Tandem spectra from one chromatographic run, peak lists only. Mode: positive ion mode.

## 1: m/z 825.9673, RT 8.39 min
strong (>30%): 825.969
medium (5-30%): 247.874 263.895 297.956 341.160 470.922 473.123 523.473 527.132 530.131 551.503 552.137 553.512 555.180 581.947 692.866 693.971 707.067 717.474 759.157 798.414 811.402

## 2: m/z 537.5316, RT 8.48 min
strong (>30%): 282.282
medium (5-30%): 163.145 184.893 281.296 283.276 284.281 299.305 318.787 495.676 520.494
weak (<5%): 255.263 261.177 342.395 357.215 423.131 478.134 495.299 496.340 499.263 534.310

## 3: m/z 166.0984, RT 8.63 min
strong (>30%): 166.096
medium (5-30%): 165.114

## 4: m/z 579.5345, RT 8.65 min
strong (>30%): 95.080 109.103 115.077 169.080 277.104 309.327 354.081 372.230 411.226 577.077
medium (5-30%): 95.863 141.145 294.919

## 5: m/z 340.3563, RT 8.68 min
strong (>30%): 340.361
medium (5-30%): 88.073 135.123 205.194 225.048 251.242 298.301 299.164 303.322 322.317 338.346
weak (<5%): 245.126 281.136 283.275 321.304

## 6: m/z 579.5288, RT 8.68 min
strong (>30%): 579.537
medium (5-30%): 138.135 242.119 353.252 435.175 559.380 577.260
weak (<5%): 252.076 317.821 513.832 576.556

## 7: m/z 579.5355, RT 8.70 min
strong (>30%): 579.538
medium (5-30%): 95.084 97.107 173.073 203.122 237.139 282.280 309.088 486.704 510.926 521.455 534.959 535.522 541.421 577.434
weak (<5%): 148.113 249.838 344.690 357.956 377.161 549.087

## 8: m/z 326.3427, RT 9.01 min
strong (>30%): 226.219 265.756 285.278 306.006 324.184
medium (5-30%): 271.708 280.871

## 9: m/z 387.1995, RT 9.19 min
strong (>30%): 387.199
medium (5-30%): 138.062 199.203 226.078 242.100 252.986 385.174 385.257
weak (<5%): 137.824 344.051

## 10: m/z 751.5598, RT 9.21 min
strong (>30%): 579.536 580.537
medium (5-30%): 86.096 95.088 99.087 117.090 123.124 157.133 198.971 233.168 299.170 311.303 355.316 426.147 551.968 565.307 565.522 579.468 610.479 749.006 749.501 750.039

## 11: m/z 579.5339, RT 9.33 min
strong (>30%): 579.536
medium (5-30%): 141.165 208.200 251.190 285.050 343.204 375.031 409.195 560.987 577.302
weak (<5%): 169.819 290.164 296.093 399.233 436.509 441.099 489.651 555.142 577.344

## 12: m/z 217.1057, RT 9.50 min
strong (>30%): 217.108
medium (5-30%): 80.933 90.021 173.111

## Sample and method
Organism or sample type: Staphylococcus aureus
Instrument: maXis
This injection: extract: ethyl acetate/methanol 50/50, SPE Oasis HLB; material: bacterial isolate extract; clinical group: atopic dermatitis
Project: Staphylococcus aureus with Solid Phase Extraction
